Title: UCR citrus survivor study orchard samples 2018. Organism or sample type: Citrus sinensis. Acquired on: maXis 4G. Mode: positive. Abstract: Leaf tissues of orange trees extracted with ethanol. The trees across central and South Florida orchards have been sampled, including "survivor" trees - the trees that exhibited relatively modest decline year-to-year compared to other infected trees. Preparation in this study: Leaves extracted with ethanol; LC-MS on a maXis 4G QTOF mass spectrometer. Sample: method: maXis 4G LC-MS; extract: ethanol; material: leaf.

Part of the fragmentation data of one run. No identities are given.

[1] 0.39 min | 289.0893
127.038 <40.04>, 151.038 <8.63>
200.066 <8.95>, 203.053 <24.46>
229.086 <74.56>, 230.089 <18.63>
243.048 <17.35>, 251.067 <23.82>
266.072 <16.55>, 289.090 <100.00>

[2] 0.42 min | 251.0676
105.029 <4.25>, 111.007 <4.10>
129.088 <3.45>, 136.062 <11.23>
145.072 <3.74>, 168.981 <3.60>
195.063 <4.97>, 229.080 <4.61>
230.089 <4.46>, 251.068 <100.00>

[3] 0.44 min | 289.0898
127.038 <61.28>, 175.037 <11.26>
187.039 <7.74>, 200.083 <14.00>
203.053 <19.70>, 229.086 <52.59>
230.090 <6.96>, 251.069 <17.59>
275.076 <7.67>, 289.090 <100.00>

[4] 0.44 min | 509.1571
113.038 <4.40>, 136.062 <8.56>
177.052 <5.22>, 251.069 <30.35>
252.072 <6.34>, 269.082 <6.87>
281.078 <100.00>, 282.082 <15.38>
283.089 <3.99>, 299.089 <12.14>

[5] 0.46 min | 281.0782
105.031 <8.17>, 135.034 <9.99>
145.047 <8.32>, 152.057 <38.89>
163.062 <16.33>, 171.980 <7.26>
215.044 <9.38>, 220.136 <7.26>
259.091 <14.67>, 281.081 <100.00>

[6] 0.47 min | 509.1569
136.061 <7.41>, 177.055 <4.78>
229.083 <3.68>, 251.069 <41.33>
268.102 <4.65>, 269.078 <5.92>
281.079 <100.00>, 282.083 <14.36>
289.090 <6.46>, 299.087 <16.20>

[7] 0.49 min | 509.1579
136.061 <4.44>, 177.053 <4.50>
251.069 <33.20>, 252.072 <5.60>
268.103 <3.74>, 269.080 <5.82>
281.079 <100.00>, 282.082 <14.18>
289.086 <3.78>, 299.091 <14.03>

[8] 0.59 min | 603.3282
81.031 <21.66>, 125.058 <16.33>
243.173 <43.02>, 259.099 <14.58>
289.089 <100.00>, 290.090 <14.16>
327.158 <40.11>, 345.241 <76.76>
346.246 <15.49>, 349.142 <55.47>

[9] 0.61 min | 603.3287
81.031 <17.11>, 125.056 <19.01>
243.173 <38.67>, 259.093 <11.61>
289.090 <100.00>, 290.092 <9.94>
327.158 <25.98>, 345.242 <80.91>
346.246 <13.85>, 349.140 <32.81>

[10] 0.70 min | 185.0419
131.049 <24.90>, 133.043 <20.81>
134.021 <30.62>, 152.030 <41.63>
161.037 <63.67>, 162.047 <26.93>
173.049 <19.19>, 179.045 <34.69>
182.050 <26.54>, 185.041 <100.00>

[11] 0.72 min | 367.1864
132.080 <0.85>, 134.062 <0.86>
160.076 <19.14>, 161.078 <1.44>
205.136 <1.06>, 229.087 <1.35>
322.130 <7.75>, 323.134 <3.94>
365.104 <6.03>, 367.187 <100.00>

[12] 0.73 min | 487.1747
120.081 <8.39>, 166.087 <5.88>
189.053 <6.76>, 217.050 <3.65>
229.049 <10.94>, 229.086 <21.61>
230.088 <3.89>, 243.102 <4.81>
259.096 <100.00>, 260.100 <19.43>

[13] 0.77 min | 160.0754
81.069 <6.31>, 84.045 <6.15>
116.071 <10.19>, 117.059 <6.63>
117.938 <7.12>, 130.066 <11.00>
132.078 <10.68>, 134.035 <6.47>
142.067 <11.00>, 160.073 <100.00>

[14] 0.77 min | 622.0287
137.058 <8.70>, 230.090 <8.48>
254.923 <8.36>, 300.145 <11.11>
361.212 <8.48>, 367.186 <18.79>
386.109 <10.88>, 397.077 <18.10>
413.973 <9.85>, 622.031 <100.00>

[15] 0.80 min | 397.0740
120.079 <52.83>, 121.082 <18.96>
166.084 <50.10>, 167.086 <25.51>
234.076 <27.76>, 234.114 <33.64>
259.099 <27.10>, 386.104 <30.93>
395.125 <22.57>, 397.074 <100.00>

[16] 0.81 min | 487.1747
120.080 <4.82>, 166.085 <10.09>
189.054 <3.58>, 217.049 <6.35>
227.072 <4.27>, 229.048 <9.58>
229.084 <16.26>, 243.102 <6.30>
259.097 <100.00>, 260.101 <19.37>

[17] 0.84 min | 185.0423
131.046 <22.91>, 141.961 <22.57>
143.022 <28.81>, 152.030 <37.16>
155.084 <27.08>, 159.967 <20.48>
161.037 <47.56>, 170.039 <100.00>
182.051 <15.62>, 185.045 <90.62>

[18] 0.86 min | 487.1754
189.054 <8.86>, 205.047 <3.51>
217.047 <5.10>, 227.070 <4.62>
229.049 <10.38>, 229.085 <18.05>
243.102 <5.69>, 245.117 <3.75>
259.097 <100.00>, 260.099 <18.04>

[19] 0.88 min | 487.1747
189.055 <3.65>, 205.049 <2.66>
217.051 <3.26>, 229.051 <7.04>
229.086 <14.40>, 243.106 <5.41>
244.076 <2.45>, 259.096 <100.00>
260.101 <18.92>, 261.105 <2.15>

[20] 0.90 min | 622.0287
188.095 <12.35>, 229.089 <13.55>
301.119 <12.74>, 303.097 <15.34>
393.293 <12.55>, 395.054 <12.15>
397.072 <24.90>, 540.015 <14.34>
558.031 <12.55>, 622.035 <100.00>

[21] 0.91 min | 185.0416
141.017 <23.47>, 143.959 <26.29>
144.942 <22.07>, 152.031 <75.59>
152.184 <21.59>, 161.037 <77.93>
170.043 <61.96>, 173.038 <26.29>
179.052 <23.47>, 185.043 <100.00>

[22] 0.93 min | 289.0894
105.034 <12.92>, 187.039 <14.16>
229.085 <100.00>, 243.045 <14.16>
248.063 <13.59>, 251.071 <45.00>
257.068 <16.86>, 266.069 <32.86>
275.077 <42.68>, 289.089 <94.63>

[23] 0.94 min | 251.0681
84.082 <1.37>, 86.095 <1.37>
123.046 <1.34>, 136.062 <13.22>
147.043 <1.83>, 183.111 <1.66>
207.182 <1.55>, 221.076 <1.41>
223.125 <1.62>, 251.069 <100.00>

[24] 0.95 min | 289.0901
158.998 <15.54>, 229.086 <97.95>
230.093 <14.44>, 243.045 <41.46>
251.068 <85.55>, 257.069 <10.83>
266.072 <25.76>, 269.074 <14.12>
275.073 <37.99>, 289.093 <100.00>

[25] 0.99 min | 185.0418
118.069 <10.68>, 125.052 <9.40>
143.024 <13.24>, 152.029 <15.81>
161.965 <9.40>, 163.031 <9.19>
170.042 <38.26>, 172.090 <9.40>
173.047 <11.32>, 185.043 <100.00>

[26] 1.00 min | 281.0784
105.032 <4.62>, 124.990 <4.81>
125.133 <4.34>, 203.064 <5.75>
213.051 <4.43>, 229.083 <13.76>
258.080 <5.00>, 260.051 <4.24>
265.069 <4.24>, 281.079 <100.00>

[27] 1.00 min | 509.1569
177.051 <2.97>, 185.041 <3.41>
250.089 <2.68>, 251.068 <34.79>
252.071 <6.66>, 269.082 <7.65>
281.079 <100.00>, 282.080 <19.82>
299.090 <19.34>, 345.239 <3.41>

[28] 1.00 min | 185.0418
120.014 <11.77>, 125.986 <12.32>
134.023 <20.45>, 144.095 <12.61>
152.030 <31.93>, 161.036 <46.78>
166.095 <13.16>, 170.042 <89.89>
179.051 <12.89>, 185.042 <100.00>

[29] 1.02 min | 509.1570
185.042 <6.08>, 229.085 <3.63>
251.068 <34.40>, 252.072 <6.67>
261.103 <3.16>, 269.079 <6.65>
281.078 <100.00>, 282.081 <21.39>
299.090 <16.58>, 345.245 <3.50>

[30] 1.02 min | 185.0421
109.065 <6.90>, 114.969 <6.90>
131.006 <7.79>, 131.045 <10.27>
138.093 <6.55>, 141.958 <11.51>
142.961 <7.08>, 159.967 <9.56>
170.042 <20.89>, 185.041 <100.00>

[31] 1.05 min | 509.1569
185.044 <8.15>, 243.172 <3.57>
251.068 <34.25>, 252.072 <6.31>
269.079 <8.17>, 281.079 <100.00>
282.082 <17.35>, 283.084 <3.46>
299.089 <15.32>, 345.242 <5.22>

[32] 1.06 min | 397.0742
121.064 <13.94>, 152.109 <6.33>
177.055 <7.41>, 191.069 <5.93>
234.076 <7.00>, 234.112 <11.99>
239.023 <6.46>, 353.079 <7.34>
356.166 <6.80>, 397.074 <100.00>

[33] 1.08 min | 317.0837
77.038 <6.01>, 101.024 <3.27>
105.033 <100.00>, 106.038 <14.90>
123.044 <7.77>, 129.017 <2.58>
147.027 <6.92>, 153.056 <3.31>
155.034 <4.42>, 317.085 <19.97>

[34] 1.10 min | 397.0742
85.027 <4.15>, 121.064 <33.25>
127.038 <5.60>, 152.108 <12.05>
177.055 <3.55>, 234.076 <4.25>
234.114 <7.15>, 353.081 <3.60>
356.174 <6.40>, 397.076 <100.00>

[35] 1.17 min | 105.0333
77.037 <10.94>, 105.033 <100.00>

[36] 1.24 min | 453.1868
160.075 <26.17>, 161.080 <6.68>
175.039 <7.67>, 187.040 <6.49>
201.053 <6.90>, 205.133 <13.24>
229.086 <78.47>, 325.102 <4.96>
409.200 <5.11>, 453.188 <100.00>

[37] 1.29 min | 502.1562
116.070 <8.23>, 139.038 <66.75>
177.055 <9.81>, 193.050 <61.87>
194.052 <8.65>, 229.087 <18.69>
254.103 <11.66>, 259.096 <100.00>
260.099 <10.69>, 387.091 <27.76>

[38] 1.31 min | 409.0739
105.031 <8.16>, 145.027 <17.30>
145.045 <7.29>, 149.058 <8.52>
160.073 <7.20>, 162.056 <7.81>
177.055 <46.17>, 199.037 <26.54>
233.028 <38.06>, 409.075 <100.00>

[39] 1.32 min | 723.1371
145.027 <18.59>, 177.055 <53.47>
178.060 <5.93>, 199.038 <19.15>
233.025 <23.52>, 337.053 <35.82>
365.105 <6.77>, 409.074 <100.00>
410.078 <12.94>, 411.090 <15.47>

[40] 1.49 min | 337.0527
85.026 <2.25>, 145.029 <2.52>
147.045 <5.65>, 176.071 <11.53>
177.064 <2.25>, 187.022 <3.24>
188.067 <2.21>, 227.063 <2.33>
256.042 <2.75>, 337.053 <100.00>

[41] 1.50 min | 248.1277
86.097 <8.65>, 97.027 <11.60>
99.043 <8.57>, 127.039 <6.22>
145.028 <33.45>, 147.042 <8.99>
171.027 <5.13>, 177.054 <50.73>
178.059 <16.22>, 248.129 <100.00>

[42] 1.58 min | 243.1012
86.096 <19.48>, 131.049 <41.72>
159.044 <10.63>, 173.057 <8.59>
185.062 <7.28>, 187.042 <15.82>
189.054 <70.21>, 190.059 <13.65>
201.056 <14.70>, 243.102 <100.00>

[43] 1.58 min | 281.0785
86.094 <5.69>, 127.041 <5.83>
133.103 <5.83>, 181.057 <6.41>
191.051 <5.98>, 221.080 <15.89>
229.160 <6.41>, 251.051 <5.83>
263.098 <7.29>, 281.079 <100.00>

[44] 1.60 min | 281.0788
145.017 <10.83>, 147.045 <14.43>
147.068 <11.08>, 160.056 <12.63>
163.081 <11.85>, 175.117 <12.37>
196.948 <10.83>, 221.078 <11.85>
234.150 <17.27>, 281.076 <100.00>

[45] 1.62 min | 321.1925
128.118 <9.70>, 145.029 <20.40>
149.058 <6.33>, 177.055 <100.00>
178.059 <10.70>, 248.127 <9.80>
281.080 <10.26>, 302.067 <7.24>
304.169 <6.08>, 321.193 <90.28>

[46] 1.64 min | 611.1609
177.054 <69.53>, 229.086 <69.19>
311.054 <45.36>, 341.065 <93.16>
353.067 <42.63>, 395.078 <46.24>
473.110 <100.00>, 491.116 <34.89>
593.151 <86.08>, 611.162 <62.30>

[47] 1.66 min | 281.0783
105.071 <21.37>, 120.081 <17.81>
129.068 <14.25>, 146.028 <17.26>
177.051 <12.60>, 191.081 <12.05>
199.084 <12.33>, 234.149 <13.70>
279.176 <22.19>, 281.079 <100.00>

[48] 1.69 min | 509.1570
177.055 <14.04>, 251.067 <36.99>
252.074 <7.67>, 259.093 <7.31>
269.074 <5.59>, 281.078 <100.00>
282.083 <26.17>, 299.090 <22.78>
327.142 <6.38>, 507.233 <5.91>

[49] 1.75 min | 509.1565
145.028 <10.31>, 149.060 <6.63>
177.054 <25.29>, 209.081 <6.63>
251.068 <42.99>, 252.073 <6.97>
281.079 <100.00>, 282.081 <18.16>
299.091 <12.92>, 506.226 <8.89>

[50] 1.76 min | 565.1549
145.029 <21.66>, 177.054 <95.95>
207.064 <19.92>, 283.059 <40.23>
284.069 <20.37>, 313.070 <100.00>
397.091 <24.61>, 433.114 <80.08>
434.122 <20.68>, 565.158 <62.40>

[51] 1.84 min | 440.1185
153.127 <13.34>, 177.043 <18.20>
188.069 <11.02>, 192.067 <100.00>
193.052 <15.37>, 216.102 <10.89>
258.112 <11.43>, 276.125 <16.32>
289.053 <6.86>, 438.174 <29.47>

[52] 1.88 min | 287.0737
119.054 <6.96>, 206.085 <9.33>
214.062 <6.59>, 218.082 <16.42>
225.081 <8.58>, 229.086 <33.20>
272.124 <8.21>, 272.139 <10.20>
285.116 <6.96>, 287.072 <100.00>

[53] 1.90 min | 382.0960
191.030 <8.18>, 203.034 <8.50>
219.065 <100.00>, 220.065 <7.24>
261.076 <45.21>, 262.079 <5.84>
271.107 <13.34>, 313.144 <12.23>
314.144 <5.26>, 335.125 <15.37>

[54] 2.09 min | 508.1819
177.055 <17.42>, 188.071 <23.99>
207.064 <21.48>, 210.091 <15.37>
242.118 <100.00>, 243.121 <15.66>
251.068 <20.91>, 260.128 <45.12>
281.079 <58.35>, 508.183 <80.18>

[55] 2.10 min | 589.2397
177.054 <59.08>, 207.067 <100.00>
243.174 <22.95>, 327.157 <19.47>
328.166 <22.13>, 345.241 <41.26>
346.244 <19.93>, 349.138 <37.55>
587.180 <16.80>, 589.238 <70.21>

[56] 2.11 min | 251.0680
98.031 <6.71>, 141.073 <9.45>
143.086 <7.47>, 145.075 <6.86>
183.079 <7.32>, 187.097 <9.00>
188.076 <8.69>, 233.115 <8.23>
249.114 <9.60>, 251.067 <100.00>

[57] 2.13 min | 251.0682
95.085 <8.37>, 143.085 <9.36>
144.056 <7.37>, 145.063 <8.37>
155.081 <9.79>, 187.102 <7.80>
200.086 <8.09>, 202.986 <7.23>
233.120 <14.61>, 251.068 <100.00>

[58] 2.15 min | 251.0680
120.086 <9.78>, 155.065 <8.62>
158.067 <13.27>, 170.073 <15.26>
171.073 <10.28>, 177.053 <9.12>
214.049 <9.78>, 215.101 <11.77>
233.119 <9.78>, 251.070 <100.00>

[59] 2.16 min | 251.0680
107.050 <15.05>, 129.070 <23.51>
160.083 <14.73>, 161.060 <31.67>
175.074 <18.49>, 190.080 <14.73>
219.102 <22.89>, 238.114 <17.24>
249.114 <37.30>, 251.070 <100.00>

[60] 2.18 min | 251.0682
100.049 <45.96>, 118.091 <41.45>
127.044 <75.71>, 142.072 <49.55>
143.087 <65.79>, 155.062 <94.61>
159.081 <41.45>, 187.095 <72.97>
233.114 <56.76>, 249.114 <100.00>

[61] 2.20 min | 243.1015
131.048 <38.21>, 175.037 <13.59>
179.146 <12.17>, 187.039 <12.88>
189.054 <100.00>, 201.059 <18.82>
207.138 <28.44>, 225.148 <13.51>
231.087 <16.77>, 243.102 <77.15>

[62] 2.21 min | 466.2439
107.086 <40.72>, 121.064 <66.41>
138.093 <39.65>, 149.097 <58.20>
151.036 <57.13>, 167.107 <40.36>
181.051 <70.02>, 303.093 <39.99>
448.222 <36.43>, 466.237 <100.00>

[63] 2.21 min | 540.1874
149.060 <22.39>, 151.038 <14.07>
152.069 <16.60>, 153.092 <17.42>
177.054 <36.74>, 209.082 <98.54>
210.084 <21.84>, 211.098 <25.37>
281.078 <100.00>, 282.084 <22.20>

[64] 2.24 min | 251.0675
99.851 <13.37>, 107.087 <13.10>
152.040 <11.50>, 178.046 <13.64>
185.099 <21.39>, 187.096 <12.03>
217.056 <23.79>, 235.128 <13.64>
249.111 <13.64>, 251.070 <100.00>

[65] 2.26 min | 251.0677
81.070 <13.33>, 96.893 <11.85>
119.081 <11.85>, 155.083 <12.60>
171.116 <13.71>, 177.052 <14.44>
187.116 <12.96>, 203.115 <12.96>
223.057 <15.19>, 251.067 <100.00>

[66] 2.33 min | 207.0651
91.058 <7.72>, 105.033 <7.06>
119.050 <40.60>, 131.083 <7.86>
132.017 <7.06>, 147.045 <49.15>
175.040 <100.00>, 176.043 <18.77>
191.062 <7.72>, 207.067 <98.29>

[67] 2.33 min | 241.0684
131.048 <16.14>, 159.044 <15.50>
159.063 <18.95>, 160.987 <10.70>
181.047 <48.41>, 186.037 <14.05>
189.055 <28.20>, 201.054 <30.20>
209.018 <11.88>, 241.070 <100.00>

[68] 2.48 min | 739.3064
160.075 <9.05>, 167.069 <8.10>
175.038 <10.83>, 177.054 <25.07>
207.064 <17.35>, 251.066 <12.67>
281.078 <9.78>, 325.109 <7.83>
355.119 <7.83>, 739.307 <100.00>

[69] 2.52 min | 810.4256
237.131 <5.57>, 332.050 <11.28>
347.077 <45.48>, 351.215 <5.65>
484.219 <10.69>, 765.400 <4.20>
782.432 <6.10>, 793.406 <6.40>
795.416 <4.20>, 810.426 <100.00>

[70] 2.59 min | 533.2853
147.043 <10.86>, 160.076 <15.54>
175.038 <14.16>, 177.054 <38.53>
207.065 <54.49>, 249.109 <12.27>
259.097 <19.97>, 337.108 <18.15>
369.119 <11.50>, 533.287 <100.00>

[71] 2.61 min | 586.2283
147.042 <14.18>, 175.039 <28.96>
200.106 <14.44>, 207.065 <54.49>
218.118 <42.50>, 275.083 <11.99>
327.161 <15.44>, 380.171 <100.00>
381.175 <16.96>, 586.229 <90.43>

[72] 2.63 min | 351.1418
127.000 <38.96>, 162.091 <8.31>
203.071 <4.54>, 207.066 <7.11>
247.131 <100.00>, 248.135 <13.87>
265.140 <17.46>, 310.069 <7.65>
349.144 <36.69>, 351.143 <85.40>

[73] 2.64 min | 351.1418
127.001 <34.91>, 207.068 <12.40>
247.133 <100.00>, 248.133 <17.50>
265.141 <22.40>, 271.061 <18.20>
296.073 <11.40>, 328.085 <12.50>
349.141 <62.21>, 351.144 <95.31>

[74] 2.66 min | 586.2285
147.044 <13.34>, 153.016 <10.91>
174.091 <11.40>, 175.038 <24.28>
207.065 <40.97>, 218.117 <37.18>
327.162 <10.77>, 380.171 <90.82>
381.173 <25.93>, 586.230 <100.00>

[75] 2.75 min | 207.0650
91.053 <25.83>, 119.049 <32.15>
136.050 <5.05>, 147.044 <45.17>
157.037 <10.27>, 175.039 <75.10>
176.040 <5.82>, 179.070 <7.78>
191.031 <4.36>, 207.066 <100.00>

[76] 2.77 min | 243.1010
131.049 <35.67>, 159.047 <15.82>
173.059 <13.16>, 175.040 <11.68>
187.040 <18.79>, 187.075 <9.02>
189.055 <84.08>, 190.058 <9.77>
201.052 <25.49>, 243.100 <100.00>

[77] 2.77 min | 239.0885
82.063 <2.07>, 107.085 <2.61>
110.096 <2.28>, 135.082 <1.74>
142.075 <1.74>, 156.101 <1.79>
169.109 <4.08>, 180.131 <2.07>
220.168 <2.45>, 239.089 <100.00>

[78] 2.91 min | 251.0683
81.032 <10.74>, 109.101 <7.60>
132.096 <10.96>, 136.117 <7.39>
163.034 <7.39>, 166.086 <8.95>
177.030 <10.06>, 182.128 <8.72>
195.076 <8.28>, 251.071 <100.00>

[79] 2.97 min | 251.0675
90.992 <11.78>, 135.082 <10.99>
158.997 <12.83>, 167.085 <9.69>
169.070 <11.78>, 195.061 <12.04>
210.109 <10.99>, 227.090 <12.56>
233.188 <10.47>, 251.069 <100.00>

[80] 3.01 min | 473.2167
161.059 <21.91>, 229.086 <41.82>
243.101 <18.43>, 367.193 <14.29>
369.207 <22.29>, 413.198 <20.53>
427.213 <42.33>, 429.229 <14.18>
455.207 <18.60>, 473.217 <100.00>

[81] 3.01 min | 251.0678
93.030 <16.37>, 133.049 <14.59>
145.019 <17.80>, 145.048 <13.53>
145.097 <14.94>, 161.078 <12.82>
181.111 <16.02>, 212.127 <13.88>
231.090 <12.82>, 251.069 <100.00>

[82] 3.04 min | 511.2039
127.038 <9.72>, 173.070 <11.29>
177.054 <12.87>, 191.080 <8.70>
251.069 <26.17>, 281.078 <45.92>
307.127 <15.76>, 494.178 <100.00>
495.180 <34.06>, 509.129 <6.89>

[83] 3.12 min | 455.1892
133.102 <14.21>, 175.038 <25.15>
191.140 <13.13>, 203.069 <50.63>
204.072 <22.17>, 229.086 <100.00>
230.090 <17.29>, 369.152 <46.80>
370.155 <12.81>, 455.192 <59.81>

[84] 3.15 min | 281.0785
105.030 <10.26>, 109.101 <13.60>
121.103 <9.31>, 135.044 <10.50>
170.098 <8.83>, 192.137 <13.84>
209.066 <10.26>, 271.135 <10.02>
279.230 <9.31>, 281.080 <100.00>

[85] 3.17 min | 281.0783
85.032 <6.42>, 105.032 <24.46>
106.036 <6.27>, 107.084 <7.34>
141.118 <7.34>, 210.133 <6.12>
229.086 <7.50>, 240.086 <6.27>
267.050 <7.34>, 281.080 <100.00>

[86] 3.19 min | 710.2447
153.054 <100.00>, 177.054 <49.44>
207.066 <45.00>, 265.086 <24.63>
293.080 <38.33>, 468.134 <49.61>
469.128 <23.95>, 500.158 <74.32>
501.155 <31.13>, 530.168 <24.04>

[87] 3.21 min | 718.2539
137.059 <44.58>, 151.039 <50.54>
163.074 <19.62>, 177.055 <62.84>
181.048 <23.94>, 191.070 <95.02>
209.080 <100.00>, 263.091 <24.41>
387.146 <75.83>, 388.149 <21.56>

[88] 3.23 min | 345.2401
81.030 <72.17>, 81.069 <28.08>
125.056 <31.03>, 135.120 <19.21>
137.058 <33.01>, 163.075 <18.47>
177.053 <28.08>, 243.171 <100.00>
295.136 <20.20>, 345.243 <52.44>

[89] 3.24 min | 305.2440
114.089 <4.23>, 132.102 <100.00>
133.105 <5.18>, 144.100 <4.93>
145.028 <4.82>, 177.054 <3.47>
200.166 <47.14>, 201.168 <7.59>
219.064 <4.12>, 305.244 <65.23>

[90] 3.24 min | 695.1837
177.053 <3.45>, 207.065 <3.08>
258.052 <8.23>, 286.048 <23.24>
301.071 <100.00>, 302.075 <17.09>
303.081 <6.88>, 391.103 <2.74>
692.228 <2.46>, 695.182 <22.31>

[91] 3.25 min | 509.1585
177.054 <55.62>, 192.139 <10.27>
220.132 <13.12>, 251.066 <37.77>
266.138 <30.13>, 281.079 <100.00>
282.083 <13.98>, 299.090 <21.34>
348.108 <13.92>, 507.223 <26.07>

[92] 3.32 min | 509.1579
145.029 <10.38>, 177.054 <58.84>
199.037 <9.19>, 251.069 <39.60>
252.071 <10.42>, 281.078 <100.00>
282.080 <14.92>, 299.088 <16.02>
337.054 <25.73>, 507.229 <17.29>

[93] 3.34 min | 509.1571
145.027 <22.45>, 177.054 <59.18>
199.036 <8.87>, 251.069 <47.95>
281.079 <100.00>, 282.087 <11.82>
299.093 <10.06>, 337.052 <15.83>
348.110 <8.07>, 507.221 <24.79>

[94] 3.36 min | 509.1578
145.026 <9.42>, 177.054 <36.57>
251.068 <51.12>, 269.081 <15.91>
281.080 <100.00>, 282.079 <10.69>
299.089 <15.53>, 337.054 <17.94>
348.107 <23.54>, 507.223 <18.84>

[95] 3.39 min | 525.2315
207.064 <7.57>, 259.167 <8.64>
265.084 <29.61>, 281.077 <9.11>
289.051 <8.21>, 361.090 <27.32>
479.231 <8.47>, 481.240 <8.80>
523.216 <29.93>, 525.233 <100.00>

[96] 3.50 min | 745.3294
126.054 <8.72>, 174.056 <17.98>
207.065 <16.17>, 265.085 <10.61>
288.135 <9.31>, 316.133 <15.77>
413.183 <17.37>, 717.332 <21.08>
718.338 <10.57>, 745.327 <100.00>

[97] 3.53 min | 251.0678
105.034 <100.00>, 127.112 <67.21>
149.058 <63.94>, 160.035 <55.75>
169.045 <63.94>, 179.007 <57.39>
195.068 <73.80>, 203.026 <54.11>
207.065 <55.75>, 234.156 <86.90>

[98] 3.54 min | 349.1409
123.062 <4.35>, 219.106 <5.06>
229.126 <4.61>, 233.049 <3.99>
248.128 <4.44>, 303.126 <5.06>
314.069 <10.47>, 347.102 <17.30>
347.176 <5.23>, 349.142 <100.00>

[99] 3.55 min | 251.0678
83.079 <10.92>, 98.871 <12.62>
105.034 <77.49>, 136.110 <11.94>
161.093 <13.99>, 195.065 <15.01>
214.086 <12.62>, 231.087 <11.26>
233.121 <12.29>, 251.068 <100.00>

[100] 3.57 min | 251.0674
85.027 <10.20>, 105.031 <12.94>
120.080 <9.45>, 121.065 <8.70>
123.113 <9.45>, 135.116 <13.93>
153.099 <14.93>, 160.000 <8.70>
160.080 <8.95>, 251.069 <100.00>

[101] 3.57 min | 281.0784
106.039 <9.54>, 129.067 <7.44>
130.064 <7.25>, 180.114 <8.20>
185.082 <7.64>, 201.004 <9.92>
225.076 <7.44>, 239.100 <10.50>
265.254 <7.44>, 281.081 <100.00>

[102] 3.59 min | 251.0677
77.040 <11.04>, 86.028 <7.36>
98.974 <8.23>, 105.032 <32.25>
169.122 <8.01>, 189.051 <7.36>
191.117 <10.82>, 207.112 <8.87>
238.084 <6.71>, 251.069 <100.00>

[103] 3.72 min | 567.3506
167.080 <10.17>, 185.092 <9.56>
224.103 <21.92>, 242.113 <23.56>
318.097 <41.11>, 327.204 <21.15>
355.198 <20.40>, 356.203 <9.16>
454.265 <13.05>, 567.352 <100.00>

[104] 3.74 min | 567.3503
167.079 <15.49>, 224.102 <32.84>
242.115 <30.91>, 318.099 <32.76>
327.202 <26.95>, 328.209 <9.68>
355.197 <34.01>, 356.194 <8.84>
454.262 <13.22>, 567.352 <100.00>

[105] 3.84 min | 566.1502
257.066 <19.62>, 267.061 <16.03>
285.062 <25.76>, 286.067 <7.41>
318.096 <100.00>, 319.104 <20.37>
323.147 <6.48>, 519.254 <6.19>
563.233 <10.42>, 566.154 <69.92>

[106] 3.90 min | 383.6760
304.136 <1.22>, 313.139 <3.54>
360.673 <3.31>, 361.172 <1.14>
368.669 <5.59>, 369.169 <2.69>
369.676 <4.77>, 374.671 <10.71>
375.170 <4.39>, 383.676 <100.00>

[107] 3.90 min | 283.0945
81.035 <8.33>, 110.095 <7.22>
150.034 <7.78>, 156.079 <35.38>
180.077 <8.52>, 181.087 <10.55>
198.092 <17.22>, 213.039 <67.24>
214.040 <8.70>, 283.095 <100.00>

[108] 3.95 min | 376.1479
130.064 <34.06>, 131.067 <3.82>
170.059 <6.57>, 240.070 <2.19>
268.104 <2.85>, 292.107 <2.22>
305.093 <3.07>, 312.121 <5.53>
345.065 <2.14>, 376.148 <100.00>

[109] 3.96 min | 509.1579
165.089 <26.12>, 176.073 <10.19>
188.072 <13.94>, 251.067 <50.24>
262.145 <13.73>, 269.079 <10.69>
281.080 <100.00>, 282.080 <14.72>
299.089 <21.66>, 507.216 <24.28>

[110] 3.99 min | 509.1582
244.130 <6.46>, 251.067 <29.83>
252.072 <6.21>, 259.096 <5.24>
281.079 <100.00>, 282.079 <21.33>
283.094 <21.63>, 289.051 <6.31>
299.089 <13.33>, 507.230 <10.28>

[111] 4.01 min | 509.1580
165.094 <13.02>, 250.122 <6.76>
251.069 <35.38>, 252.069 <10.48>
269.077 <8.20>, 281.078 <100.00>
282.086 <20.18>, 283.092 <45.24>
299.089 <21.34>, 507.220 <31.03>

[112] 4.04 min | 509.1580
165.093 <9.72>, 249.073 <37.40>
251.066 <59.42>, 269.078 <8.31>
281.077 <100.00>, 282.080 <22.72>
283.095 <9.99>, 289.052 <22.19>
299.089 <23.61>, 507.220 <53.32>

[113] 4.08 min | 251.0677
120.043 <6.03>, 123.120 <5.67>
147.081 <6.20>, 188.105 <5.85>
188.149 <5.67>, 189.922 <8.33>
195.068 <13.29>, 205.118 <9.22>
211.022 <6.20>, 251.069 <100.00>

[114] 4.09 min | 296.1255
155.862 <6.09>, 156.167 <5.96>
175.041 <13.38>, 178.122 <5.56>
243.212 <5.56>, 265.061 <7.29>
271.058 <6.23>, 274.052 <10.46>
277.218 <6.88>, 296.127 <100.00>

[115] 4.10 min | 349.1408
83.048 <3.32>, 126.060 <2.71>
152.051 <2.78>, 197.051 <5.02>
261.091 <4.54>, 268.154 <2.71>
275.199 <2.78>, 321.035 <6.58>
333.210 <2.65>, 349.142 <100.00>

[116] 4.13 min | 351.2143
81.073 <1.44>, 230.158 <1.55>
292.227 <1.55>, 294.096 <1.51>
294.242 <1.70>, 339.098 <1.51>
340.175 <1.66>, 341.158 <1.73>
349.141 <34.79>, 351.214 <100.00>

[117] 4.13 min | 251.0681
81.035 <6.18>, 132.042 <5.80>
153.089 <8.80>, 154.885 <5.99>
195.065 <24.54>, 213.026 <12.36>
232.164 <6.18>, 234.080 <6.74>
249.116 <7.68>, 251.068 <100.00>

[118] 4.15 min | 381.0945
201.134 <3.93>, 241.163 <3.19>
245.087 <4.00>, 257.081 <8.25>
271.094 <4.12>, 313.057 <5.00>
313.145 <32.86>, 351.050 <4.87>
371.108 <3.75>, 381.096 <100.00>
